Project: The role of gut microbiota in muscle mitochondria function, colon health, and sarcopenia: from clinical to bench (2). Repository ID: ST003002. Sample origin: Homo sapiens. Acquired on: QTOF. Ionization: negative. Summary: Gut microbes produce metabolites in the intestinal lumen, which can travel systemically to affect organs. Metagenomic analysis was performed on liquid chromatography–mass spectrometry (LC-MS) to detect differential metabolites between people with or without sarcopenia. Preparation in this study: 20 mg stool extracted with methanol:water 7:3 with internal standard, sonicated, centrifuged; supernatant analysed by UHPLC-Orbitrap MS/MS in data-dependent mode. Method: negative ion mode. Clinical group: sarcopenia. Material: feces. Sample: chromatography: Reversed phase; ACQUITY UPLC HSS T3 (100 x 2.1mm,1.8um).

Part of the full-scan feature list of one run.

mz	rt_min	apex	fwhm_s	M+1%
283.155	3.70	7.4e2	3	-
353.990	3.70	6.3e2	2	-
342.050	3.70	5.4e2	2	-
391.964	3.70	4.6e2	3	-
319.129	3.70	3.5e2	3	-
401.949	3.70	1.8e3	3	-
403.946	3.70	1.6e3	3	-
304.103	3.70	9.8e2	3	-
405.943	3.70	4.7e2	2	-
361.056	3.70	4.5e2	3	-
379.175	3.70	3.5e2	2	-
89.007	3.70	3.3e2	3	-
325.096	3.71	1.5e3	5	-
263.092	3.71	1.2e3	3	-
129.092	3.71	5.6e2	5	-
259.116	3.71	4.2e2	3	-
502.119	3.72	8.5e2	3	-
201.889	3.72	3.7e2	15	-
439.123	3.72	3.3e2	2	-
115.077	3.73	1.7e3	3	-
91.056	3.73	4.5e2	4	-
635.271	3.73	3.6e2	2	-
385.158	3.73	3.3e2	2	-
669.392	3.73	2.9e2	2	-
205.053	3.74	6.2e2	2	-
266.103	3.75	1.8e3	3	-
287.186	3.75	5.2e2	2	-
479.239	3.75	2.8e2	3	-
331.119	3.75	7.0e2	5	-
99.082	3.75	5.8e2	25	-
103.921	3.75	3.5e2	8	-
293.106	3.76	1.2e3	3	-
297.946	3.76	9.0e2	3	-
335.919	3.76	7.9e2	3	-
195.064	3.76	6.4e2	2	-
363.107	3.76	5.6e2	5	-
299.943	3.76	5.4e2	3	-
257.139	3.76	5.2e2	10	-
285.134	3.76	4.5e2	2	-
436.013	3.77	1.3e3	3	-
438.011	3.77	9.2e2	3	-
333.922	3.77	8.6e2	3	-
409.116	3.77	8.6e2	3	-
345.110	3.77	7.9e2	3	-
373.093	3.77	7.8e2	3	-
161.061	3.77	7.8e2	3	-
473.987	3.77	6.7e2	2	-
471.989	3.77	5.1e2	3	-
333.134	3.77	4.6e2	4	-
371.077	3.77	4.3e2	3	-
347.112	3.77	3.8e2	9	-
425.142	3.77	3.0e2	2	-
372.129	3.78	1.8e3	3	25
135.046	3.78	8.3e2	4	-
433.998	3.78	4.8e2	3	-
281.248	3.78	4.2e2	17	-
353.170	3.78	3.9e2	2	-
317.159	3.78	3.5e2	3	-
422.217	3.79	5.3e2	2	-
259.118	3.79	4.9e2	8	-
981.015	3.79	3.3e2	4	-
279.089	3.79	3.2e2	2	-
367.106	3.80	1.5e3	4	-
147.046	3.80	6.5e2	3	-
273.113	3.80	5.3e2	3	-
497.180	3.80	5.1e2	5	-
393.891	3.80	5.1e2	18	-
549.306	3.80	5.0e2	2	-
287.150	3.80	4.5e2	5	-
359.076	3.80	3.4e2	8	-
195.768	3.80	3.1e2	3	-
160.809	3.80	2.8e2	3	-
385.955	3.80	6.3e2	2	-
387.951	3.80	5.6e2	2	-
325.089	3.81	7.3e2	3	-
286.166	3.81	5.0e2	2	-
259.098	3.81	3.7e2	2	-
375.141	3.82	5.4e2	3	-
408.128	3.82	3.6e2	2	-
219.123	3.82	3.4e2	4	-
493.138	3.83	8.4e2	3	-
515.118	3.83	4.4e2	2	-
491.121	3.83	3.8e2	2	-
377.159	3.84	1.2e3	2	-
203.129	3.84	6.5e2	5	-
417.151	3.84	5.3e2	2	-
275.149	3.84	5.2e2	3	-
480.147	3.84	4.9e2	2	-
575.270	3.85	9.3e2	3	42
177.845	3.85	3.6e2	9	-
218.085	3.85	3.5e2	2	-
217.003	3.85	1.8e3	60	-
509.144	3.85	9.8e2	4	36
574.154	3.85	5.9e2	3	-
463.139	3.85	3.7e2	2	-
257.009	3.86	1.5e3	8	19
243.160	3.86	1.4e3	3	-
379.175	3.86	9.3e2	3	-
347.149	3.86	6.8e2	8	-
383.080	3.86	5.0e2	4	-
